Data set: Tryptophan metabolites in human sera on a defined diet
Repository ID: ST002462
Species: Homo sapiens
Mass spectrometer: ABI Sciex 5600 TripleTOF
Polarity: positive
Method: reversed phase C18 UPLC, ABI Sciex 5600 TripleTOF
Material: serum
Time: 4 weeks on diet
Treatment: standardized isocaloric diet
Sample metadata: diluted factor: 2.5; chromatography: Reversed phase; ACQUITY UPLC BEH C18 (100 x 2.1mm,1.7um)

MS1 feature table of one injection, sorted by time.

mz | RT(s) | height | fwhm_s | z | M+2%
448.350 | 690 | 1.4e2 | 11 | - | -
368.259 | 690 | 1.3e2 | 23 | - | -
443.269 | 692 | 1.5e2 | 11 | - | -
301.244 | 692 | 6.8e1 | 16 | - | -
279.265 | 695 | 4.2e2 | 7 | - | -
209.175 | 695 | 9.6e1 | 16 | - | -
119.097 | 695 | 8.2e1 | 16 | - | -
384.288 | 697 | 7.3e1 | 18 | - | -
416.263 | 699 | 6.3e2 | 25 | - | -
431.307 | 699 | 4.8e2 | 9 | - | -
330.303 | 699 | 4.7e2 | 14 | - | -
350.295 | 699 | 3.6e2 | 28 | - | -
323.220 | 699 | 3.6e2 | 12 | - | -
427.212 | 699 | 3.4e2 | 11 | - | -
459.348 | 699 | 3.3e2 | 18 | - | -
155.121 | 699 | 3.0e2 | 9 | - | -
403.274 | 699 | 2.8e2 | 14 | - | -
288.187 | 699 | 2.5e2 | 14 | - | -
220.206 | 699 | 2.2e2 | 12 | - | -
351.218 | 699 | 2.0e2 | 16 | - | -
309.239 | 699 | 1.8e2 | 23 | - | -
445.328 | 699 | 1.8e2 | 11 | - | -
140.106 | 699 | 1.7e2 | 14 | - | -
97.961 | 699 | 1.6e2 | 12 | - | -
151.126 | 699 | 1.4e2 | 14 | - | -
171.097 | 699 | 1.3e2 | 14 | - | -
167.088 | 699 | 1.3e2 | 18 | - | -
171.118 | 699 | 1.2e2 | 23 | - | -
123.128 | 699 | 1.1e2 | 9 | - | -
137.110 | 699 | 1.0e2 | 18 | - | -
402.306 | 699 | 1.0e2 | 14 | - | -
156.980 | 699 | 9.6e1 | 9 | - | -
115.101 | 699 | 8.3e1 | 14 | - | -
159.979 | 699 | 4.9e1 | 14 | - | -
81.076 | 699 | 4.6e1 | 23 | - | -
175.165 | 702 | 6.0e2 | 9 | - | -
153.142 | 702 | 2.1e2 | 18 | - | -
95.093 | 702 | 1.1e2 | 12 | - | -
237.175 | 704 | 4.8e2 | 14 | - | -
219.161 | 704 | 3.5e2 | 9 | - | -
179.124 | 704 | 1.2e2 | 32 | - | -
267.149 | 704 | 1.1e2 | 18 | - | -
265.170 | 704 | 8.2e1 | 18 | - | -
335.222 | 706 | 5.0e2 | 14 | - | -
369.231 | 706 | 5.0e2 | 11 | - | -
313.177 | 706 | 1.6e2 | 30 | - | -
343.250 | 708 | 5.6e2 | 23 | - | -
253.207 | 708 | 3.6e2 | 21 | - | -
241.277 | 708 | 3.5e2 | 14 | - | -
97.973 | 708 | 2.2e2 | 21 | - | -
295.222 | 708 | 1.9e2 | 21 | - | -
185.136 | 713 | 4.6e2 | 7 | - | -
332.260 | 713 | 4.5e2 | 11 | - | -
433.310 | 713 | 2.3e2 | 14 | - | -
378.284 | 713 | 1.2e2 | 14 | - | -
371.145 | 713 | 1.1e2 | 32 | - | -
367.341 | 713 | 1.1e2 | 21 | - | -
384.252 | 715 | 3.5e2 | 32 | - | -
139.124 | 715 | 1.8e2 | 55 | - | -
422.318 | 715 | 1.1e2 | 14 | - | -
53.847 | 715 | 8.8e1 | 55 | - | -
451.283 | 715 | 7.6e1 | 16 | - | -
423.251 | 718 | 4.6e2 | 14 | - | -
339.256 | 718 | 1.5e2 | 21 | - | -
262.207 | 720 | 2.8e2 | 12 | - | -
195.159 | 720 | 2.4e2 | 14 | - | -
193.141 | 720 | 1.6e2 | 34 | - | -
158.977 | 722 | 5.6e2 | 34 | - | -
236.192 | 722 | 3.8e2 | 53 | - | -
278.279 | 722 | 3.4e2 | 11 | - | -
242.311 | 722 | 2.6e2 | 23 | - | -
237.134 | 722 | 1.7e2 | 28 | - | -
270.309 | 722 | 1.7e2 | 28 | - | -
499.358 | 722 | 1.6e2 | 16 | - | -
239.263 | 722 | 1.5e2 | 21 | - | -
466.353 | 722 | 1.5e2 | 23 | - | -
195.933 | 722 | 1.5e2 | 9 | - | -
171.097 | 722 | 1.4e2 | 21 | - | -
84.050 | 722 | 8.4e1 | 74 | - | -
125.977 | 722 | 7.7e1 | 14 | - | -
337.237 | 725 | 2.8e2 | 14 | - | -
338.237 | 725 | 2.2e2 | 14 | - | -
475.758 | 725 | 1.8e2 | 16 | - | -
339.217 | 725 | 1.7e2 | 25 | - | -
95.093 | 725 | 1.2e2 | 16 | - | -
496.885 | 725 | 9.9e1 | 16 | - | -
423.289 | 727 | 4.8e2 | 9 | - | -
478.359 | 727 | 3.1e2 | 18 | - | -
121.111 | 727 | 3.0e2 | 11 | - | -
179.124 | 727 | 2.5e2 | 18 | - | -
85.001 | 727 | 1.3e2 | 11 | - | -
117.969 | 727 | 9.7e1 | 48 | - | -
288.189 | 727 | 9.1e1 | 21 | - | -
56.968 | 727 | 8.1e1 | 18 | - | -
279.189 | 729 | 6.2e2 | 9 | 1 | -
239.189 | 729 | 4.5e2 | 28 | - | -
275.216 | 729 | 3.7e2 | 11 | - | -
469.334 | 729 | 3.3e2 | 18 | - | -
368.285 | 729 | 2.7e2 | 14 | - | -
295.278 | 729 | 2.6e2 | 23 | - | -
383.343 | 729 | 2.3e2 | 48 | - | -
348.253 | 729 | 2.3e2 | 21 | - | -
351.219 | 729 | 1.5e2 | 23 | - | -
455.315 | 731 | 5.3e2 | 16 | - | -
367.252 | 731 | 2.4e2 | 18 | - | -
188.075 | 731 | 1.3e2 | 28 | - | -
267.151 | 731 | 1.3e2 | 14 | - | -
241.132 | 731 | 1.3e2 | 25 | - | -
273.198 | 731 | 1.2e2 | 32 | - | -
321.204 | 731 | 1.1e2 | 34 | - | -
169.140 | 731 | 1.0e2 | 23 | - | -
275.194 | 731 | 1.0e2 | 23 | - | -
179.161 | 731 | 9.7e1 | 18 | - | -
291.189 | 734 | 2.2e2 | 23 | - | -
249.174 | 734 | 2.0e2 | 18 | - | -
267.187 | 734 | 1.8e2 | 32 | - | -
163.163 | 734 | 1.8e2 | 21 | - | -
393.342 | 734 | 1.7e2 | 23 | - | -
439.285 | 734 | 1.6e2 | 25 | - | -
319.166 | 734 | 1.6e2 | 12 | - | -
307.187 | 734 | 1.5e2 | 18 | - | -
223.119 | 734 | 1.4e2 | 21 | - | -
397.229 | 734 | 1.2e2 | 9 | - | -
221.141 | 734 | 8.9e1 | 28 | - | -
339.308 | 734 | 6.7e1 | 16 | - | -
447.345 | 736 | 6.3e2 | 21 | - | -
389.320 | 736 | 6.0e2 | 14 | 1 | -
297.202 | 736 | 3.8e2 | 32 | - | -
381.327 | 736 | 3.4e2 | 23 | - | -
467.280 | 736 | 2.9e2 | 11 | - | -
425.361 | 736 | 2.2e2 | 12 | - | -
367.341 | 736 | 1.9e2 | 46 | - | -
357.844 | 736 | 1.0e2 | 18 | - | -
371.303 | 738 | 4.1e2 | 9 | - | -
261.175 | 738 | 2.2e2 | 25 | - | -
128.964 | 738 | 1.4e2 | 18 | - | -
169.102 | 738 | 1.1e2 | 23 | - | -
70.996 | 738 | 9.6e1 | 74 | - | -
197.174 | 738 | 9.1e1 | 30 | - | -
448.352 | 741 | 3.8e2 | 9 | - | -
223.192 | 741 | 3.2e2 | 44 | - | -
319.227 | 741 | 3.0e2 | 12 | - | -
336.166 | 741 | 3.0e2 | 7 | - | -
492.381 | 741 | 2.9e2 | 18 | - | -
341.236 | 741 | 2.7e2 | 16 | - | -
365.237 | 741 | 2.5e2 | 18 | - | -
487.349 | 741 | 2.2e2 | 9 | - | -
293.206 | 741 | 2.1e2 | 12 | - | -
301.177 | 741 | 2.1e2 | 53 | - | -
323.184 | 741 | 2.1e2 | 37 | - | -
213.134 | 741 | 1.7e2 | 32 | - | -
384.369 | 741 | 1.7e2 | 14 | - | -
181.102 | 741 | 1.7e2 | 14 | - | -
311.182 | 741 | 1.4e2 | 51 | - | -
187.079 | 741 | 1.0e2 | 48 | - | -
325.200 | 743 | 5.4e2 | 11 | - | -
484.351 | 743 | 4.7e2 | 9 | - | -
491.377 | 743 | 4.3e2 | 14 | - | -
335.222 | 743 | 3.2e2 | 30 | - | -
213.171 | 743 | 3.1e2 | 16 | - | -
295.224 | 743 | 2.7e2 | 32 | - | -
395.212 | 743 | 2.3e2 | 39 | - | -
495.376 | 743 | 2.2e2 | 16 | - | -
442.387 | 743 | 2.2e2 | 14 | - | -
337.204 | 743 | 2.1e2 | 46 | - | -
469.391 | 743 | 1.8e2 | 18 | - | -
69.998 | 743 | 1.8e2 | 140 | - | -
215.148 | 743 | 1.4e2 | 32 | - | -
281.276 | 743 | 1.3e2 | 23 | - | -
140.082 | 743 | 1.3e2 | 28 | - | -
123.092 | 743 | 1.0e2 | 18 | - | -
209.139 | 743 | 8.1e1 | 28 | - | -
209.100 | 743 | 6.6e1 | 18 | - | -
251.154 | 745 | 4.5e2 | 9 | - | -
335.164 | 748 | 4.5e2 | 64 | - | -
237.174 | 748 | 4.3e2 | 39 | - | -
349.233 | 748 | 3.4e2 | 25 | - | -
373.265 | 748 | 1.7e2 | 30 | - | -
242.312 | 748 | 1.6e2 | 11 | - | -
377.784 | 748 | 1.6e2 | 51 | - | -
199.116 | 748 | 1.4e2 | 23 | - | -
90.514 | 748 | 1.2e2 | 32 | - | -
207.122 | 748 | 1.1e2 | 23 | - | -
155.121 | 748 | 9.3e1 | 14 | - | -
195.123 | 750 | 5.7e2 | 14 | - | -
219.197 | 750 | 5.6e2 | 16 | - | -
300.177 | 750 | 4.7e2 | 11 | - | -
207.195 | 750 | 4.7e2 | 14 | - | -
124.098 | 750 | 4.6e2 | 25 | - | -
169.141 | 750 | 4.4e2 | 7 | - | -
341.133 | 750 | 4.4e2 | 48 | - | -
332.259 | 750 | 4.4e2 | 14 | - | -
445.328 | 750 | 4.3e2 | 11 | - | -
430.427 | 750 | 3.9e2 | 32 | - | -
114.101 | 750 | 3.8e2 | 18 | - | -
486.421 | 750 | 3.8e2 | 16 | - | -
237.130 | 750 | 3.7e2 | 21 | - | -
136.124 | 750 | 3.6e2 | 11 | - | -
295.184 | 750 | 3.5e2 | 21 | - | -
255.237 | 750 | 3.3e2 | 25 | - | -
239.115 | 750 | 3.2e2 | 9 | - | -
118.096 | 750 | 3.2e2 | 71 | - | -
214.202 | 750 | 2.7e2 | 14 | - | -
251.264 | 750 | 2.7e2 | 23 | - | -
97.961 | 750 | 2.7e2 | 11 | - | -
89.945 | 750 | 2.6e2 | 16 | - | -
225.210 | 750 | 2.6e2 | 7 | - | -
81.075 | 750 | 2.3e2 | 11 | - | -
234.116 | 750 | 2.1e2 | 44 | - | -
233.177 | 750 | 2.1e2 | 9 | - | -
414.313 | 750 | 2.1e2 | 16 | - | -
135.129 | 750 | 2.0e2 | 16 | - | -
372.230 | 750 | 2.0e2 | 34 | - | -
91.061 | 750 | 2.0e2 | 30 | - | -
167.122 | 750 | 1.8e2 | 28 | - | -
151.126 | 750 | 1.7e2 | 30 | - | -
94.072 | 750 | 8.3e1 | 23 | - | -
497.332 | 752 | 4.9e2 | 18 | - | -
395.252 | 752 | 2.7e2 | 23 | - | -
492.374 | 752 | 2.3e2 | 11 | - | -
123.128 | 752 | 1.5e2 | 9 | - | -
309.202 | 754 | 3.8e2 | 14 | - | -
236.226 | 754 | 3.1e2 | 18 | - | -
419.253 | 754 | 2.8e2 | 9 | - | -
269.278 | 754 | 2.3e2 | 30 | - | -
267.224 | 754 | 2.3e2 | 32 | - | -
407.251 | 754 | 1.1e2 | 32 | - | -
271.294 | 754 | 9.0e1 | 23 | - | -
374.277 | 757 | 3.9e2 | 9 | - | -
315.253 | 757 | 2.0e2 | 23 | - | -
341.271 | 757 | 1.9e2 | 16 | - | -
375.280 | 757 | 1.8e2 | 16 | - | -
393.267 | 757 | 1.7e2 | 32 | - | -
348.257 | 757 | 1.6e2 | 30 | - | -
99.977 | 757 | 1.1e2 | 46 | - | -
429.337 | 759 | 2.2e2 | 21 | - | -
319.225 | 761 | 5.2e2 | 12 | - | -
333.205 | 761 | 5.0e2 | 16 | - | -
469.339 | 761 | 3.4e2 | 12 | - | -
225.173 | 761 | 3.3e2 | 9 | - | -
491.362 | 761 | 3.2e2 | 12 | - | -
399.300 | 761 | 3.0e2 | 14 | - | -
409.267 | 761 | 2.5e2 | 48 | - | -
425.310 | 761 | 2.5e2 | 16 | - | -
436.395 | 761 | 2.2e2 | 39 | - | -
458.354 | 761 | 1.4e2 | 16 | - | -
321.242 | 761 | 1.3e2 | 30 | - | -
371.143 | 761 | 9.3e1 | 21 | - | -
193.142 | 764 | 3.1e2 | 21 | - | -
441.298 | 764 | 2.2e2 | 16 | - | -
328.286 | 764 | 2.2e2 | 21 | - | -
194.138 | 764 | 2.1e2 | 48 | - | -
273.198 | 764 | 1.7e2 | 14 | - | -
383.341 | 764 | 1.6e2 | 21 | - | -
275.194 | 764 | 1.3e2 | 14 | - | -
435.328 | 766 | 2.1e2 | 16 | - | -
297.241 | 766 | 1.3e2 | 25 | - | -
245.252 | 766 | 8.8e1 | 11 | - | -
324.328 | 768 | 5.5e2 | 18 | - | -
364.323 | 768 | 4.0e2 | 21 | - | -
367.252 | 768 | 3.1e2 | 9 | - | -
181.141 | 768 | 2.1e2 | 16 | - | -
323.181 | 768 | 1.1e2 | 23 | - | -
466.347 | 771 | 6.2e2 | 16 | 1 | -
252.259 | 773 | 5.3e2 | 14 | - | -
439.378 | 773 | 5.0e2 | 11 | - | -
280.295 | 773 | 4.6e2 | 18 | - | -
495.316 | 773 | 4.5e2 | 11 | - | -
456.406 | 773 | 3.4e2 | 11 | - | -
279.264 | 773 | 3.2e2 | 64 | - | -
367.287 | 773 | 3.0e2 | 18 | - | -
317.207 | 773 | 1.8e2 | 16 | - | -
455.319 | 775 | 3.2e2 | 11 | - | -
384.370 | 775 | 3.1e2 | 34 | - | -
291.190 | 775 | 2.7e2 | 46 | - | -
433.382 | 775 | 2.4e2 | 12 | - | -
311.255 | 775 | 1.5e2 | 41 | - | -
372.363 | 775 | 1.4e2 | 32 | - | -
367.377 | 775 | 1.3e2 | 28 | - | -
256.291 | 775 | 1.3e2 | 23 | - | -
239.263 | 775 | 1.0e2 | 37 | - | -
229.222 | 775 | 8.8e1 | 21 | - | -
354.277 | 775 | 7.9e1 | 18 | - | -
209.212 | 780 | 5.9e2 | 14 | - | -
351.321 | 780 | 5.3e2 | 14 | 2 | -
98.969 | 780 | 3.2e2 | 34 | - | -
325.239 | 780 | 2.3e2 | 11 | - | -
351.220 | 780 | 1.9e2 | 46 | - | -
366.270 | 780 | 1.7e2 | 46 | - | -
263.192 | 780 | 1.6e2 | 55 | - | -
100.965 | 780 | 1.3e2 | 41 | - | -
234.117 | 780 | 1.3e2 | 28 | - | -
95.093 | 780 | 1.2e2 | 55 | - | -
91.061 | 780 | 1.1e2 | 14 | - | -
185.135 | 780 | 8.5e1 | 18 | - | -
94.072 | 780 | 7.7e1 | 23 | - | -
361.239 | 782 | 3.9e2 | 12 | - | -
359.333 | 782 | 3.3e2 | 16 | - | -
423.288 | 782 | 3.1e2 | 32 | - | -
352.282 | 782 | 2.9e2 | 16 | - | -
177.145 | 782 | 2.6e2 | 18 | - | -
315.310 | 782 | 1.9e2 | 21 | - | -
375.262 | 782 | 1.7e2 | 14 | - | -
363.258 | 782 | 1.6e2 | 23 | - | -
251.227 | 782 | 1.4e2 | 41 | - | -
290.243 | 784 | 3.4e2 | 14 | - | -
268.258 | 784 | 3.2e2 | 18 | - | -
307.224 | 784 | 2.1e2 | 64 | - | -
236.196 | 784 | 1.6e2 | 14 | - | -
115.974 | 784 | 1.4e2 | 21 | - | -
199.119 | 784 | 1.2e2 | 12 | - | -
123.128 | 784 | 1.1e2 | 14 | - | -
124.975 | 787 | 3.4e2 | 48 | - | -
123.091 | 787 | 1.3e2 | 60 | - | -
179.161 | 787 | 1.1e2 | 34 | - | -
207.196 | 787 | 1.0e2 | 37 | - | -
153.142 | 789 | 6.0e2 | 14 | - | -
398.810 | 789 | 4.8e2 | 64 | 2 | -
254.276 | 789 | 4.3e2 | 28 | - | -
227.225 | 789 | 2.9e2 | 16 | - | -
400.818 | 789 | 2.8e2 | 28 | - | -
351.256 | 789 | 2.7e2 | 76 | - | -
135.129 | 789 | 2.6e2 | 21 | - | -
362.313 | 789 | 2.6e2 | 16 | - | -
436.336 | 789 | 2.4e2 | 18 | 2 | -
488.884 | 789 | 2.2e2 | 18 | - | -
409.804 | 789 | 2.0e2 | 53 | - | -
497.402 | 789 | 1.9e2 | 16 | - | -
302.175 | 789 | 1.9e2 | 18 | - | -
353.234 | 791 | 4.0e2 | 11 | - | -
327.250 | 791 | 1.7e2 | 9 | - | -
377.311 | 791 | 1.3e2 | 23 | - | -
213.170 | 794 | 4.0e2 | 11 | - | -
309.240 | 794 | 3.9e2 | 32 | - | -
337.277 | 794 | 3.5e2 | 21 | - | -
265.207 | 794 | 2.3e2 | 28 | - | -
199.190 | 794 | 1.9e2 | 44 | - | -
350.837 | 794 | 1.4e2 | 60 | - | -
237.206 | 794 | 1.4e2 | 25 | - | -
225.210 | 794 | 1.1e2 | 28 | - | -
365.273 | 796 | 2.7e2 | 21 | - | -
310.273 | 796 | 1.7e2 | 23 | - | -
321.242 | 796 | 1.7e2 | 39 | - | -
282.310 | 796 | 1.7e2 | 14 | - | -
199.116 | 798 | 1.0e2 | 16 | - | -
243.236 | 800 | 6.1e2 | 12 | - | -
384.371 | 800 | 5.1e2 | 55 | 2 | -
255.224 | 800 | 4.5e2 | 30 | - | -
350.336 | 800 | 3.4e2 | 41 | - | -
221.177 | 800 | 3.4e2 | 16 | - | -
223.135 | 800 | 3.2e2 | 9 | - | -
276.264 | 800 | 2.6e2 | 23 | - | -
291.228 | 800 | 2.5e2 | 23 | - | -
397.427 | 800 | 2.4e2 | 23 | - | -
307.226 | 800 | 2.2e2 | 18 | - | -
282.281 | 800 | 2.1e2 | 18 | - | -
481.377 | 800 | 1.9e2 | 18 | - | -
215.149 | 800 | 1.9e2 | 18 | - | -
109.110 | 800 | 1.8e2 | 90 | - | -
359.253 | 800 | 1.5e2 | 18 | - | -
453.398 | 803 | 5.9e2 | 9 | - | -
281.279 | 803 | 4.5e2 | 39 | - | -
383.354 | 803 | 4.1e2 | 23 | - | -
80.055 | 803 | 4.0e2 | 46 | - | -
483.356 | 803 | 3.2e2 | 14 | - | -
356.336 | 803 | 3.0e2 | 51 | 2 | -
136.125 | 803 | 2.1e2 | 74 | - | -
165.107 | 803 | 1.9e2 | 71 | - | -
424.319 | 803 | 1.8e2 | 16 | - | -
331.227 | 803 | 1.7e2 | 28 | - | -
420.808 | 803 | 1.3e2 | 37 | - | -
123.110 | 803 | 1.3e2 | 41 | - | -
463.388 | 805 | 5.4e2 | 7 | - | -
349.230 | 805 | 5.2e2 | 21 | - | -
498.320 | 805 | 4.5e2 | 18 | - | -
487.880 | 805 | 4.5e2 | 11 | - | -
235.193 | 805 | 4.3e2 | 11 | - | -
285.238 | 805 | 3.8e2 | 21 | - | -
150.142 | 805 | 3.6e2 | 18 | - | -
217.128 | 805 | 3.5e2 | 53 | - | -
403.826 | 805 | 3.0e2 | 28 | - | -
261.158 | 805 | 2.5e2 | 32 | - | -
370.360 | 805 | 2.4e2 | 16 | - | -
297.237 | 805 | 2.4e2 | 16 | - | -
145.135 | 805 | 2.1e2 | 28 | - | -
113.142 | 805 | 1.9e2 | 25 | - | -
155.122 | 805 | 1.6e2 | 32 | - | -
465.362 | 807 | 6.4e2 | 25 | 2 | -
292.258 | 807 | 6.0e2 | 16 | - | -
443.346 | 807 | 5.9e2 | 14 | 2 | -
460.346 | 807 | 2.3e2 | 21 | - | -
339.220 | 807 | 2.3e2 | 21 | - | -
361.282 | 807 | 2.0e2 | 30 | - | -
349.224 | 807 | 1.9e2 | 60 | - | -
390.816 | 807 | 1.2e2 | 44 | - | -
91.061 | 807 | 1.1e2 | 30 | - | -
253.243 | 807 | 9.8e1 | 37 | - | -
334.274 | 810 | 5.9e2 | 25 | - | -
415.321 | 810 | 5.1e2 | 11 | - | -
299.327 | 810 | 4.2e2 | 18 | - | -
